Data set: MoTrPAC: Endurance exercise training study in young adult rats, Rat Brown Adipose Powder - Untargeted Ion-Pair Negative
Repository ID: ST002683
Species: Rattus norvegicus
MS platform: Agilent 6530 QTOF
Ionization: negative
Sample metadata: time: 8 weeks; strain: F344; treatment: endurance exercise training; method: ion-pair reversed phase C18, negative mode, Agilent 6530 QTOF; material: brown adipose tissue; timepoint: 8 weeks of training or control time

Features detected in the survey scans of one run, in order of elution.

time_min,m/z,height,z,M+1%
1.57,790.098,3.3e3,1,40
1.57,929.200,2.8e3,-,-
1.57,931.117,2.8e3,-,-
1.57,643.067,2.5e3,-,-
1.57,1110.086,2.3e3,-,-
1.57,969.069,2.2e3,-,-
1.58,318.986,3.2e3,-,-
1.58,947.087,2.9e3,-,-
1.58,925.105,2.5e3,1,38
1.58,1191.171,2.4e3,-,-
1.60,627.097,6.2e3,-,-
1.60,909.135,4.4e3,1,27
1.60,1050.154,3.3e3,-,-
1.60,887.154,3.2e3,1,43
1.60,1072.136,2.6e3,1,40
1.60,1008.106,2.6e3,-,-
1.60,1028.172,2.3e3,1,39
1.60,1088.104,2.3e3,1,42
1.61,466.013,5.5e3,-,-
1.61,585.051,4.7e3,1,18
1.61,726.068,4.3e3,-,-
1.61,867.087,3.7e3,-,-
1.61,337.956,2.7e3,-,-
1.61,1149.126,2.6e3,-,-
1.61,905.039,2.6e3,-,-
1.61,704.087,2.5e3,-,-
1.61,883.056,2.4e3,-,-
1.61,336.951,2.3e3,-,-
1.61,1024.074,2.2e3,-,-
1.61,1171.105,2.1e3,1,53
1.63,460.001,5.4e3,1,33
1.63,239.938,5.2e3,-,-
1.63,379.000,4.6e3,-,-
1.63,607.032,3.9e3,-,-
1.63,748.052,3.8e3,-,-
1.63,601.019,3.7e3,1,26
1.63,764.019,3.5e3,-,-
1.63,845.107,3.3e3,1,42
1.63,889.070,3.3e3,-,-
1.63,477.972,3.1e3,-,-
1.63,274.021,2.8e3,-,-
1.63,481.986,2.6e3,-,-
1.63,542.000,2.5e3,-,-
1.63,1030.089,2.5e3,-,-
1.63,927.019,2.5e3,-,-
1.63,255.953,2.4e3,-,-
1.63,1187.075,2.3e3,-,-
1.63,1068.039,2.1e3,-,-
1.63,644.985,2.1e3,-,-
1.65,383.098,7.6e3,-,-
1.65,623.001,4.0e3,-,-
1.65,786.000,3.0e3,-,-
1.65,742.036,2.9e3,-,-
1.65,949.002,2.3e3,-,-
1.65,1046.057,2.3e3,-,-
1.66,400.983,3.9e3,-,-
1.66,422.963,2.4e3,-,-
1.66,474.139,2.1e3,-,-
1.68,401.987,4.9e3,-,-
1.68,222.015,4.1e3,-,-
1.68,807.982,2.1e3,-,-
1.70,319.984,5.8e3,-,-
1.70,243.063,3.5e3,-,-
1.70,269.010,2.8e3,-,-
1.70,367.102,2.6e3,-,-
1.71,286.982,2.2e3,-,-
1.73,245.030,4.0e3,-,-
1.73,193.023,3.0e3,-,-
1.73,308.966,2.7e3,-,-
1.75,211.002,3.9e3,-,-
1.75,440.045,2.5e3,-,-
1.75,376.010,2.2e3,-,-
1.75,358.038,2.1e3,-,-
1.76,282.053,5.5e3,-,-
1.76,311.046,5.5e3,-,-
1.76,472.966,2.4e3,-,-
1.78,324.006,5.6e3,-,-
1.78,415.033,3.9e3,-,-
1.78,393.048,3.1e3,-,-
1.78,558.063,2.9e3,-,-
1.78,482.079,2.6e3,-,-
1.78,573.020,2.3e3,-,-
1.80,406.009,6.2e3,-,-
1.80,328.107,5.8e3,-,-
1.80,476.059,5.0e3,-,-
1.80,488.012,5.0e3,1,27
1.80,233.022,4.7e3,-,-
1.80,312.050,4.6e3,-,-
1.80,413.035,4.5e3,-,-
1.80,387.028,3.4e3,-,-
1.80,491.016,2.6e3,-,-
1.80,452.977,2.5e3,-,-
1.80,661.041,2.3e3,-,-
1.80,648.097,2.2e3,-,-
1.80,206.010,2.1e3,-,-
1.80,324.093,2.1e3,-,-
1.80,482.989,2.1e3,-,-
1.81,388.036,1.1e4,1,18
1.81,395.063,9.0e3,-,-
1.81,477.066,8.4e3,1,24
1.81,495.039,5.1e3,1,36
1.81,394.053,5.0e3,-,-
1.81,559.069,4.8e3,-,-
1.81,401.079,4.2e3,-,-
1.81,326.003,4.2e3,-,-
1.81,484.090,4.1e3,-,-
1.81,577.041,3.8e3,1,39
1.81,483.082,3.4e3,-,-
1.81,566.095,3.3e3,-,-
1.81,546.026,3.1e3,-,-
1.81,653.027,3.0e3,-,-
1.81,409.014,2.7e3,-,-
1.81,571.020,2.7e3,-,-
1.81,263.985,2.6e3,-,-
1.81,523.978,2.2e3,-,-
1.81,753.006,2.2e3,-,-
1.81,635.053,2.1e3,-,-
1.83,470.039,7.1e3,1,28
1.83,563.998,4.4e3,-,-
1.83,570.015,3.9e3,-,-
1.83,481.993,3.6e3,-,-
1.83,295.041,3.4e3,-,-
1.83,408.005,2.7e3,-,-
1.83,287.962,2.5e3,-,-
1.83,728.002,2.5e3,-,-
1.83,659.043,2.4e3,-,-
1.83,641.072,2.4e3,1,58
1.83,628.029,2.3e3,-,-
1.83,655.024,2.2e3,1,66
1.85,552.043,4.9e3,1,42
1.85,464.022,3.8e3,-,-
1.85,483.989,3.2e3,-,-
1.85,565.995,3.1e3,-,-
1.85,646.000,3.0e3,1,54
1.85,469.033,2.5e3,-,-
1.85,286.105,2.4e3,-,-
1.85,93.047,2.2e3,-,-
1.85,581.975,2.1e3,-,-
1.88,143.992,3.7e3,-,-
1.88,223.020,2.2e3,-,-
1.88,394.963,2.1e3,-,-
1.90,562.988,4.1e3,-,-
1.90,146.966,2.7e3,-,-
1.91,463.013,9.4e3,-,-
1.91,474.968,7.6e3,1,27
1.91,398.982,7.3e3,1,21
1.91,482.984,4.1e3,-,-
1.91,621.003,3.8e3,-,-
1.91,434.952,2.8e3,-,-
1.91,564.987,2.3e3,-,-
1.91,450.921,2.3e3,-,-
1.91,627.018,2.2e3,-,-
1.91,714.963,2.1e3,-,-
1.91,703.006,2.1e3,-,-
1.93,234.976,1.1e4,-,-
1.93,374.993,8.2e3,-,-
1.93,456.999,6.0e3,-,-
1.93,236.972,5.4e3,-,-
1.93,638.975,5.3e3,1,33
1.93,558.969,4.4e3,1,42
1.93,545.016,4.1e3,-,-
1.93,720.977,2.8e3,-,-
1.93,403.019,2.5e3,-,-
1.93,672.945,2.3e3,-,-
1.93,318.976,2.2e3,-,-
1.93,370.924,2.0e3,-,-
1.93,632.956,2.0e3,-,-
1.95,299.007,1.2e4,1,15
1.95,381.010,1.1e4,1,16
1.95,480.986,8.3e3,-,-
1.95,556.972,7.4e3,-,-
1.95,392.966,4.9e3,-,-
1.95,590.946,2.7e3,-,-
1.95,580.981,2.7e3,-,-
1.95,659.951,2.3e3,1,68
1.95,598.958,2.2e3,-,-
1.95,398.009,2.0e3,-,-
1.96,539.002,7.2e3,-,-
1.96,316.980,5.4e3,-,-
1.96,572.968,4.0e3,-,-
1.96,561.007,3.3e3,-,-
1.96,656.956,3.0e3,-,-
1.96,282.028,2.3e3,-,-
1.96,296.901,2.1e3,-,-
1.96,738.955,2.1e3,-,-
1.96,410.950,2.1e3,-,-
1.98,233.000,4.2e3,-,-
1.98,498.981,3.9e3,-,-
1.98,510.936,3.6e3,-,-
1.98,492.958,3.6e3,-,-
1.98,592.938,3.4e3,1,56
1.98,533.009,2.6e3,-,-
1.98,492.991,2.6e3,-,-
1.98,232.869,2.0e3,-,-
2.00,397.006,1.0e4,-,-
2.00,332.976,6.6e3,-,-
2.00,321.019,5.7e3,-,-
2.00,416.976,4.9e3,-,-
2.00,220.009,3.3e3,-,-
2.00,654.966,2.7e3,-,-
2.00,614.929,2.6e3,-,-
2.00,514.965,2.2e3,-,-
2.01,490.967,5.3e3,-,-
2.01,496.979,4.7e3,-,-
2.01,451.008,2.5e3,-,-
2.01,732.933,2.2e3,-,-
2.01,330.869,2.0e3,-,-
2.03,375.022,8.3e3,1,21
2.03,293.051,7.2e3,1,16
2.03,414.978,6.0e3,-,-
2.03,375.052,4.9e3,-,-
2.03,252.968,4.7e3,-,-
2.03,408.961,3.3e3,-,-
2.03,305.023,3.0e3,-,-
2.03,554.996,2.8e3,-,-
2.03,533.040,2.7e3,-,-
2.03,508.940,2.6e3,-,-
2.03,274.950,2.6e3,-,-
2.03,432.965,2.4e3,-,-
2.03,557.975,2.3e3,-,-
2.03,422.998,2.3e3,-,-
2.05,250.972,7.8e3,-,-
2.05,451.041,5.4e3,1,19
2.05,479.006,5.1e3,-,-
2.05,293.021,4.8e3,-,-
2.05,334.973,3.3e3,-,-
2.05,408.989,3.0e3,-,-
2.05,369.039,2.4e3,-,-
2.06,315.003,5.4e3,-,-
2.06,516.956,2.8e3,-,-
2.08,391.015,2.4e3,-,-
2.08,412.998,2.2e3,-,-
2.10,309.046,3.7e3,-,-
2.10,442.040,2.6e3,-,-
2.11,326.989,3.5e3,-,-
2.13,338.056,5.0e3,-,-
2.13,356.029,2.4e3,-,-
2.15,491.133,4.4e3,-,-
2.15,415.148,3.8e3,-,-
2.15,262.070,2.9e3,-,-
2.16,383.124,7.5e3,-,-
2.16,189.097,3.9e3,-,-
2.16,417.065,3.4e3,-,-
2.18,354.082,8.5e3,1,21
2.18,486.221,5.7e3,1,23
2.18,250.952,4.8e3,-,-
2.18,530.188,4.5e3,-,-
2.18,580.168,2.9e3,-,-
2.18,339.163,2.7e3,-,-
2.18,405.106,2.5e3,-,-
2.18,467.045,2.5e3,-,-
2.18,497.151,2.1e3,-,-
2.20,333.143,1.2e4,1,23
2.20,283.164,1.1e4,-,-
2.20,409.129,5.7e3,1,20
2.20,507.159,3.6e3,1,30
2.20,562.206,3.4e3,1,33
2.20,519.116,3.1e3,-,-
2.20,498.175,3.1e3,-,-
2.20,633.279,3.1e3,-,-
2.20,639.298,2.8e3,-,-
2.20,448.196,2.6e3,-,-
2.20,536.211,2.5e3,-,-
2.20,533.166,2.4e3,-,-
2.20,651.252,2.2e3,-,-
2.20,548.155,2.2e3,-,-
2.20,733.240,2.1e3,-,-
2.21,480.203,6.4e3,1,25
2.21,436.242,5.8e3,-,-
2.21,469.135,4.4e3,-,-
2.21,451.163,3.7e3,1,41
2.21,551.135,3.1e3,-,-
2.21,501.143,2.8e3,-,-
2.21,427.102,2.6e3,-,-
2.21,622.211,2.4e3,-,-
2.21,604.238,2.4e3,-,-
2.23,304.103,8.6e3,1,13
2.23,457.180,4.5e3,-,-
2.23,236.004,3.9e3,-,-
2.23,290.944,2.6e3,-,-
2.23,386.107,2.4e3,-,-
2.23,654.219,2.1e3,-,-
2.25,398.062,4.1e3,-,-
2.25,380.090,3.8e3,-,-
2.26,424.137,5.6e3,-,-
2.26,108.021,3.3e3,-,-
2.26,480.065,2.9e3,-,-
2.26,462.092,2.6e3,-,-
2.28,474.969,2.3e3,-,-
2.30,395.096,5.1e3,1,29
2.30,463.010,2.8e3,-,-
2.30,534.082,2.8e3,-,-
2.31,370.080,9.8e3,-,-
2.33,623.133,3.7e3,-,-
2.33,617.114,3.3e3,-,-
2.33,628.043,2.1e3,-,-
2.35,447.172,7.4e3,-,-
2.35,523.157,6.8e3,1,23
2.35,688.186,3.0e3,-,-
2.35,529.177,2.9e3,-,-
2.35,676.234,2.8e3,-,-
2.35,599.143,2.7e3,1,56
2.35,747.307,2.6e3,-,-
2.35,442.157,2.6e3,-,-
2.35,317.102,2.1e3,-,-
2.36,982.992,1.0e4,-,-
2.36,518.246,9.9e3,1,25
2.36,1051.090,9.2e3,-,-
2.36,665.304,8.4e3,1,34
2.36,459.126,7.8e3,-,-
2.36,570.144,4.5e3,-,-
2.36,576.160,3.5e3,-,-
2.36,606.183,3.3e3,-,-
2.36,246.028,3.3e3,-,-
2.36,720.265,2.9e3,-,-
2.36,543.199,2.7e3,-,-
2.36,465.146,2.7e3,-,-
2.36,759.261,2.3e3,-,-
2.36,604.084,2.1e3,-,-
2.36,472.050,2.1e3,-,-
2.36,538.216,2.1e3,-,-
2.36,448.280,2.1e3,-,-
2.38,212.091,1.1e4,-,-
2.38,377.122,1.1e4,1,26
2.38,124.008,8.3e3,-,-
2.38,607.292,7.7e3,-,-
2.38,742.396,7.6e3,1,26
2.38,595.339,7.3e3,-,-
2.38,736.377,7.1e3,1,44
2.38,754.348,7.0e3,1,39
2.38,454.216,6.9e3,1,25
2.38,100.934,6.4e3,-,-
2.38,487.089,6.3e3,-,-
2.38,136.108,5.9e3,-,-
2.38,594.230,5.9e3,1,35
2.38,612.202,5.6e3,1,44
2.38,671.323,5.6e3,1,25
2.38,683.275,5.5e3,1,38
2.38,541.129,5.1e3,-,-
2.38,702.293,4.8e3,-,-
2.38,536.219,4.3e3,-,-
2.38,760.369,4.2e3,1,37
2.38,600.250,3.9e3,-,-
2.38,567.190,3.8e3,-,-
2.38,435.039,3.8e3,-,-
2.38,836.353,3.8e3,-,-
2.38,379.173,3.5e3,-,-
2.38,818.379,3.4e3,-,-
2.38,741.191,3.4e3,-,-
2.38,564.179,3.3e3,-,-
2.38,907.426,3.2e3,-,-
2.38,895.473,3.2e3,-,-
2.38,490.098,3.2e3,-,-
2.38,524.265,3.2e3,-,-
2.38,310.151,3.1e3,-,-
2.38,889.454,3.1e3,-,-
2.38,748.414,3.0e3,-,-
2.38,849.350,3.0e3,-,-
2.38,765.279,2.9e3,1,55
2.38,456.119,2.8e3,-,-
2.38,432.031,2.7e3,-,-
2.38,659.286,2.4e3,-,-
2.38,342.988,2.4e3,-,-
2.38,588.212,2.4e3,-,-
2.38,277.083,2.4e3,-,-
2.38,824.398,2.4e3,-,-
2.38,730.359,2.3e3,-,-
2.38,855.364,2.3e3,-,-
2.38,445.193,2.3e3,-,-
2.38,618.222,2.2e3,-,-
2.38,913.445,2.1e3,-,-
2.38,681.275,2.1e3,-,-
2.38,873.343,2.1e3,-,-
2.38,1060.502,2.0e3,-,-
2.40,132.924,1.1e4,-,-
2.40,549.215,1.0e4,1,25
2.40,442.262,9.9e3,-,-
2.40,530.199,8.8e3,1,30
2.40,114.934,8.7e3,-,-
2.40,110.025,7.7e3,-,-
2.40,417.066,7.1e3,1,33
2.40,558.164,6.8e3,1,47
2.40,714.247,6.3e3,1,37
2.40,696.275,5.5e3,1,33
2.40,588.115,5.5e3,1,43
2.40,294.095,5.2e3,-,-
2.40,270.006,4.5e3,-,-
2.40,383.143,3.7e3,-,-
2.40,303.043,3.2e3,-,-
2.40,609.290,3.1e3,-,-
2.40,371.188,3.1e3,-,-
2.40,867.324,2.9e3,-,-
2.40,308.046,2.8e3,-,-
2.40,677.256,2.7e3,-,-
2.40,689.295,2.7e3,-,-
2.40,594.134,2.7e3,-,-
2.40,723.224,2.3e3,-,-
2.40,61.989,2.2e3,-,-
2.40,591.114,2.2e3,-,-
2.40,534.214,2.1e3,-,-
